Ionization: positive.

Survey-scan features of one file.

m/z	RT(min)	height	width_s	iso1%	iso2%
529.026	0.79	6.3e4	9	-	-
515.908	0.81	1.1e5	8	-	-
535.344	0.81	1.1e5	9	-	-
527.159	0.81	1.0e5	9	-	-
535.511	0.81	9.2e4	9	-	-
500.609	0.81	9.1e4	9	-	-
528.264	0.81	7.8e4	9	-	-
509.361	0.81	6.6e4	6	-	-
505.925	0.81	4.9e4	6	-	-
505.262	0.82	9.7e4	9	-	-
516.333	0.82	8.6e4	9	120	-
508.401	0.82	8.4e4	9	-	-
513.376	0.82	8.3e4	9	-	-
523.565	0.82	8.3e4	9	-	-
519.979	0.82	7.2e4	9	-	-
518.581	0.82	6.6e4	9	-	-
531.025	0.82	4.8e4	6	-	-
523.273	0.83	9.6e4	9	-	-
520.580	0.83	8.8e4	9	-	-
521.941	0.83	8.5e4	9	-	-
544.388	0.83	7.7e4	9	-	-
525.309	0.83	6.7e4	9	-	-
514.338	0.83	6.7e4	9	-	-
519.190	0.83	6.0e4	9	-	-
526.256	0.83	5.5e4	9	-	-
536.504	0.84	1.1e5	9	-	-
514.510	0.84	1.0e5	9	-	-
523.360	0.84	9.4e4	9	-	-
503.108	0.84	8.6e4	9	-	-
529.372	0.84	8.0e4	9	-	-
512.540	0.84	7.6e4	9	-	-
510.506	0.84	7.4e4	4	-	-
525.164	0.84	7.2e4	9	-	-
512.673	0.84	6.8e4	8	-	-
503.300	0.84	6.2e4	9	-	-
522.236	0.84	6.2e4	9	-	-
514.669	0.85	1.1e5	9	-	-
544.709	0.85	9.7e4	9	-	-
540.330	0.85	9.2e4	9	-	-
520.795	0.85	9.0e4	5	-	-
540.596	0.85	8.9e4	9	-	-
500.452	0.85	8.6e4	9	-	-
531.234	0.85	8.2e4	9	-	-
548.363	0.85	8.0e4	8	-	-
532.640	0.85	7.5e4	9	-	-
544.590	0.85	7.5e4	9	-	-
516.444	0.85	6.7e4	9	-	-
548.435	0.85	6.7e4	9	-	-
509.994	0.85	5.4e4	9	-	-
574.357	0.89	9.8e4	9	-	-
576.412	0.89	6.4e4	9	-	-
575.787	0.89	6.2e4	4	-	-
565.323	0.90	5.9e4	9	-	-
579.495	0.91	9.3e4	9	-	-
559.324	0.91	7.5e4	6	-	-
552.005	0.91	6.9e4	9	-	-
550.795	0.91	5.7e4	5	-	-
576.105	0.93	1.1e5	9	-	-
556.910	0.93	4.3e4	6	-	-
575.411	0.94	1.1e5	9	-	-
589.893	0.94	9.0e4	9	-	-
550.912	0.94	8.9e4	9	-	-
569.457	0.94	7.7e4	9	-	-
570.458	0.94	7.0e4	9	-	-
580.298	0.94	5.9e4	8	-	-
562.181	0.94	3.9e4	6	-	-
552.605	0.95	1.0e5	9	-	-
559.382	0.95	9.8e4	9	-	-
564.821	0.95	8.4e4	9	-	-
577.419	0.95	6.2e4	9	-	-
558.286	0.95	6.1e4	9	-	-
552.400	0.95	5.1e4	4	-	-
556.174	0.95	4.2e4	6	-	-
585.524	0.96	1.0e5	9	-	-
558.873	0.96	9.5e4	9	-	-
553.314	0.96	9.3e4	9	-	-
563.539	0.96	8.6e4	9	-	-
554.370	0.96	7.7e4	9	-	-
597.521	0.96	7.1e4	9	-	-
595.942	0.96	6.2e4	7	-	-
560.383	0.96	6.2e4	9	-	-
577.342	0.96	6.1e4	6	-	-
552.633	0.96	5.7e4	8	-	-
567.889	0.96	5.4e4	9	-	-
587.413	0.97	1.1e5	9	-	-
596.474	0.97	9.9e4	9	-	-
573.392	0.97	9.6e4	9	-	-
569.381	0.97	9.0e4	9	-	-
593.454	0.97	8.2e4	9	-	-
577.102	0.97	7.2e4	8	-	-
597.387	0.97	6.9e4	7	-	-
581.368	0.97	5.4e4	6	-	-
573.448	0.97	5.2e4	4	-	-
555.315	0.97	4.9e4	8	-	-
593.549	0.98	1.1e5	9	58	86
561.871	0.98	1.0e5	9	-	-
555.909	0.98	9.6e4	9	-	-
575.377	0.98	9.2e4	9	-	-
571.931	0.98	7.5e4	9	-	-
586.836	0.98	6.4e4	9	-	-
554.517	0.98	6.0e4	9	-	-
555.176	0.98	5.9e4	4	-	-
555.471	0.98	5.0e4	9	-	-
566.286	0.98	4.9e4	9	-	-
594.943	1.00	1.0e5	9	-	-
574.561	1.00	9.5e4	9	-	-
550.608	1.00	8.9e4	9	-	-
552.911	1.00	7.3e4	9	-	-
560.591	1.00	6.3e4	9	-	-
553.912	1.00	6.1e4	9	-	-
566.441	1.00	6.1e4	6	-	-
586.439	1.00	5.6e4	9	-	-
577.126	1.01	1.1e5	9	-	-
597.298	1.01	9.9e4	9	-	-
588.577	1.01	8.5e4	9	-	-
562.130	1.01	7.4e4	9	-	-
564.609	1.01	6.4e4	9	-	-
557.365	1.01	6.3e4	8	-	-
550.418	1.01	6.0e4	9	-	-
591.947	1.02	7.0e4	4	-	-
582.282	1.02	6.5e4	9	-	-
573.606	1.02	5.9e4	7	-	-
645.837	1.06	7.4e4	9	-	-
626.371	1.07	1.1e5	9	-	-
647.666	1.07	7.0e4	9	-	-
615.445	1.07	6.8e4	9	69	-
608.424	1.07	6.4e4	5	-	-
610.316	1.08	9.5e4	9	-	-
610.149	1.08	7.8e4	4	-	-
642.477	1.08	6.7e4	9	-	-
622.513	1.08	6.3e4	9	-	-
627.804	1.08	6.0e4	8	-	-
617.425	1.08	5.6e4	9	-	-
611.892	1.08	5.4e4	7	-	-
603.408	1.09	8.5e4	6	-	-
632.868	1.09	5.9e4	7	-	-
635.892	1.09	5.8e4	6	-	-
600.270	1.09	5.4e4	5	-	-
606.871	1.10	1.1e5	9	-	-
648.344	1.10	6.2e4	9	-	-
633.306	1.10	6.2e4	4	-	-
646.340	1.10	5.5e4	7	-	-
612.881	1.10	5.4e4	7	-	-
640.833	1.10	5.1e4	5	-	-
624.505	1.12	8.2e4	9	-	-
629.846	1.12	7.6e4	9	-	-
642.833	1.13	1.1e5	9	-	-
628.411	1.13	1.0e5	9	-	-
618.372	1.13	1.0e5	9	-	-
624.235	1.13	7.7e4	9	-	-
618.922	1.13	6.9e4	9	-	-
610.427	1.13	6.8e4	7	-	-
601.871	1.13	6.6e4	6	-	-
638.424	1.13	5.3e4	4	-	-
628.802	1.13	5.0e4	9	-	-
616.174	1.13	3.8e4	6	-	-
625.393	1.14	1.1e5	9	-	-
602.666	1.14	8.4e4	5	-	-
625.446	1.14	8.1e4	8	-	-
625.481	1.14	7.8e4	9	-	-
611.151	1.14	7.5e4	9	-	-
644.835	1.14	5.6e4	9	-	-
625.235	1.14	5.2e4	4	-	-
635.147	1.14	5.1e4	9	-	-
629.807	1.14	4.1e4	4	-	-
639.351	1.15	1.1e5	9	-	-
643.361	1.15	9.4e4	9	-	-
606.453	1.15	6.5e4	8	-	-
644.565	1.15	6.0e4	9	-	-
623.892	1.15	4.2e4	6	-	-
627.461	1.16	9.3e4	9	-	-
602.949	1.16	7.9e4	6	-	-
634.614	1.16	7.2e4	9	-	-
641.659	1.16	6.2e4	7	-	-
644.458	1.16	6.0e4	4	-	-
610.618	1.16	5.9e4	3	-	-
630.195	1.16	5.0e4	9	-	-
628.883	1.17	1.0e5	9	-	-
627.205	1.17	7.0e4	4	-	-
634.148	1.19	8.1e4	9	-	-
620.406	1.19	7.1e4	9	-	-
608.427	1.19	6.2e4	5	-	-
621.921	1.19	5.0e4	5	-	-
643.298	1.19	4.4e4	4	-	-
650.396	1.22	1.0e5	3	-	-
651.652	1.25	9.8e4	9	-	-
694.516	1.25	8.9e4	8	-	-
660.862	1.26	9.3e4	8	-	-
678.369	1.27	1.1e5	7	-	-
665.372	1.27	1.0e5	6	-	-
655.635	1.28	1.1e5	9	-	-
672.916	1.28	1.1e5	9	-	-
676.410	1.28	8.9e4	5	-	-
678.833	1.28	8.7e4	7	-	-
652.660	1.28	8.4e4	6	-	-
674.538	1.29	1.1e5	9	-	-
660.335	1.29	1.1e5	8	-	-
669.258	1.29	9.0e4	6	-	-
650.802	1.29	6.5e4	5	-	-
690.261	1.31	1.1e5	9	-	-
650.589	1.31	8.4e4	4	-	-
667.387	1.31	8.1e4	6	-	-
658.474	1.32	1.0e5	9	-	-
686.643	1.32	9.2e4	8	-	-
654.836	1.33	1.1e5	9	-	-
650.617	1.33	1.1e5	9	-	-
666.915	1.33	1.1e5	9	-	-
670.510	1.33	1.0e5	9	-	-
667.354	1.33	9.6e4	9	-	-
691.919	1.33	7.5e4	5	-	-
691.658	1.35	1.1e5	9	-	-
701.918	1.39	1.0e5	9	-	-
715.852	1.39	1.0e5	7	-	-
712.204	1.40	1.1e5	9	-	-
745.907	1.40	1.0e5	9	-	-
719.830	1.40	9.8e4	9	-	-
747.569	1.40	8.0e4	6	-	-
713.681	1.40	6.4e4	4	-	-
730.908	1.41	1.1e5	9	-	-
706.863	1.41	1.1e5	8	-	-
706.452	1.41	8.5e4	9	-	-
717.556	1.41	7.3e4	8	-	-
716.916	1.41	6.3e4	3	-	-
721.832	1.42	1.1e5	9	-	-
724.644	1.42	1.1e5	9	-	-
727.661	1.42	9.6e4	9	-	-
700.471	1.42	8.1e4	9	-	-
710.354	1.42	6.9e4	7	-	-
741.875	1.44	9.8e4	9	115	-
708.458	1.44	9.7e4	9	-	-
706.419	1.44	9.4e4	9	-	-
742.611	1.44	9.3e4	9	-	-
716.089	1.44	8.5e4	6	-	-
703.470	1.44	8.3e4	9	-	-
723.699	1.44	7.5e4	8	-	-
704.477	1.44	6.5e4	7	-	-
730.317	1.44	4.9e4	5	-	-
729.466	1.45	1.0e5	9	59	-
723.335	1.45	1.0e5	9	-	-
737.864	1.45	9.2e4	5	-	-
700.656	1.45	8.3e4	9	-	-
732.407	1.45	6.4e4	6	-	-
720.886	1.46	1.1e5	9	-	-
700.379	1.46	8.9e4	9	-	-
719.296	1.46	7.9e4	9	-	-
746.847	1.46	7.6e4	9	-	-
710.685	1.47	1.1e5	9	-	-
705.674	1.47	9.2e4	9	-	-
740.516	1.47	9.2e4	8	-	-
738.589	1.47	8.9e4	9	-	-
723.428	1.47	8.7e4	9	-	-
705.392	1.47	8.5e4	8	-	-
720.366	1.47	8.2e4	6	-	-
724.915	1.47	7.0e4	7	-	-
719.920	1.47	6.7e4	8	-	-
735.100	1.48	9.4e4	9	147	-
720.082	1.50	1.1e5	9	-	-
728.296	1.50	1.0e5	9	-	-
703.872	1.50	9.0e4	9	-	-
702.842	1.50	7.3e4	5	-	-
705.444	1.51	1.0e5	9	-	-
737.449	1.51	9.6e4	9	-	-
731.568	1.51	8.7e4	8	-	-
741.482	1.51	8.5e4	9	-	-
720.925	1.51	7.6e4	7	-	-
743.479	1.51	7.6e4	7	-	-
706.676	1.52	8.7e4	9	-	-
719.360	1.52	8.3e4	9	-	-
724.562	1.52	8.2e4	9	-	-
715.346	1.52	7.0e4	4	-	-
816.012	1.76	1.1e5	4	-	-
832.414	1.77	1.1e5	7	-	-
809.814	1.80	1.1e5	9	-	-
820.478	1.85	1.1e5	8	-	-
839.947	1.85	1.0e5	8	-	-
930.371	2.07	9.3e4	5	-	-
912.053	2.07	9.1e4	8	-	-
941.534	2.07	6.9e4	6	-	-
907.204	2.07	6.8e4	7	-	-
907.043	2.08	1.0e5	8	-	-
912.403	2.08	9.1e4	4	-	-
924.003	2.08	7.9e4	5	-	-
934.285	2.08	7.0e4	4	-	-
945.672	2.08	6.8e4	9	-	-
921.372	2.09	9.2e4	9	-	-
930.310	2.09	6.2e4	8	-	-
918.544	2.10	1.1e5	9	-	-
942.798	2.10	6.4e4	8	-	-
930.185	2.10	6.4e4	6	-	-
933.925	2.10	6.1e4	5	-	-
915.039	2.11	9.4e4	8	-	-
935.979	2.11	6.3e4	6	-	-
900.548	2.11	5.6e4	6	-	-
919.213	2.11	5.4e4	5	-	-
947.421	2.12	1.1e5	9	-	-
939.894	2.12	9.8e4	9	-	-
934.514	2.12	8.5e4	9	-	-
927.299	2.12	7.9e4	8	-	-
947.589	2.14	1.1e5	7	-	-
921.668	2.14	9.1e4	9	-	-
931.319	2.14	6.9e4	9	-	-
900.307	2.14	5.9e4	7	-	-
934.067	2.15	9.9e4	4	-	-
914.331	2.15	7.5e4	8	-	-
923.021	2.15	6.5e4	5	-	-
909.329	2.15	6.2e4	8	-	-
926.682	2.16	7.2e4	6	-	-
945.429	2.16	6.1e4	6	-	-
947.298	2.16	5.1e4	6	-	-
938.311	2.17	6.9e4	4	-	-
921.554	2.17	5.5e4	3	-	-
943.806	2.18	1.1e5	9	-	-
917.001	2.18	1.0e5	8	-	-
923.618	2.18	6.8e4	6	-	-
938.694	2.18	6.4e4	9	-	-
969.564	2.22	7.6e4	9	-	-
987.758	2.22	4.8e4	9	90	-
990.683	2.22	4.7e4	9	-	-
996.316	2.22	4.2e4	9	-	-
968.567	2.23	6.3e4	9	-	-
953.914	2.23	4.9e4	9	-	-
951.023	2.23	4.1e4	7	-	-
950.713	2.23	3.7e4	9	-	-
978.603	2.23	3.2e4	9	-	-
979.755	2.23	3.0e4	9	-	-
983.131	2.23	2.4e4	9	-	-
978.847	2.24	7.9e4	9	-	-
983.645	2.24	6.8e4	9	-	-
955.760	2.24	5.8e4	9	-	-
994.328	2.24	4.7e4	6	-	-
961.958	2.24	4.5e4	6	-	-
982.634	2.24	4.3e4	9	-	-
986.142	2.24	4.1e4	8	-	-
966.026	2.24	3.7e4	5	-	-
981.132	2.24	3.0e4	9	-	-
978.056	2.24	3.0e4	4	156	-
967.160	2.24	2.6e4	6	-	-
958.317	2.26	9.1e4	9	-	-
998.509	2.26	8.1e4	9	-	-
980.944	2.26	6.9e4	9	-	-
957.503	2.26	6.3e4	9	83	102
975.667	2.26	5.0e4	9	-	-
988.854	2.26	4.7e4	9	-	-
992.071	2.26	4.6e4	9	-	-
991.071	2.26	4.1e4	4	-	-
997.197	2.26	3.5e4	9	-	-
958.942	2.26	3.2e4	6	-	-
965.163	2.26	2.5e4	9	-	-
970.828	2.27	9.8e4	9	-	-
973.903	2.27	8.0e4	9	-	-
997.505	2.27	7.9e4	9	-	-
972.843	2.27	7.4e4	9	-	-
957.380	2.27	5.5e4	9	252	-
967.697	2.27	5.2e4	6	-	-
973.263	2.27	4.9e4	9	-	-
998.857	2.27	4.7e4	9	-	-
962.069	2.27	4.4e4	7	-	-
965.256	2.27	4.1e4	9	-	-
976.223	2.27	3.9e4	6	-	-
960.955	2.27	3.5e4	9	-	-
987.093	2.27	3.0e4	6	-	-
969.515	2.27	2.9e4	9	-	-
973.966	2.27	2.5e4	6	-	-
996.597	2.28	8.3e4	9	-	-
989.685	2.28	4.8e4	9	-	-
958.187	2.28	3.5e4	8	-	-
959.948	2.28	3.2e4	8	-	-
982.131	2.29	7.6e4	9	-	-
995.596	2.29	7.3e4	9	-	-
980.702	2.29	6.7e4	9	-	-
974.167	2.29	5.9e4	9	49	-
969.261	2.29	5.7e4	9	-	-
967.427	2.29	5.2e4	7	-	-
995.358	2.29	4.5e4	9	-	-
981.628	2.29	3.5e4	9	-	-
994.029	2.29	3.4e4	9	-	-
954.923	2.29	3.3e4	6	-	-
963.304	2.29	2.8e4	6	-	-
995.046	2.29	2.6e4	6	-	-
989.323	2.29	2.4e4	5	-	-
991.565	2.29	2.2e4	9	-	-
971.176	2.30	6.9e4	9	-	-
966.595	2.30	6.3e4	9	-	-
985.232	2.30	5.8e4	9	-	-
963.032	2.30	5.2e4	6	-	-
968.269	2.30	3.8e4	9	-	-
976.041	2.30	2.8e4	6	-	-
990.315	2.30	2.6e4	4	-	-
996.260	2.30	1.6e4	5	-	-
981.822	2.31	9.7e4	9	58	-
984.278	2.31	7.0e4	9	-	-
975.572	2.31	6.3e4	6	72	-
986.352	2.31	6.2e4	9	-	-
961.167	2.31	5.8e4	7	-	-
966.689	2.31	5.4e4	8	-	-
953.019	2.31	4.5e4	9	-	-
988.715	2.31	3.8e4	9	-	-
984.965	2.31	2.9e4	5	-	-
968.030	2.31	2.3e4	9	-	-
986.744	2.33	6.9e4	9	-	-
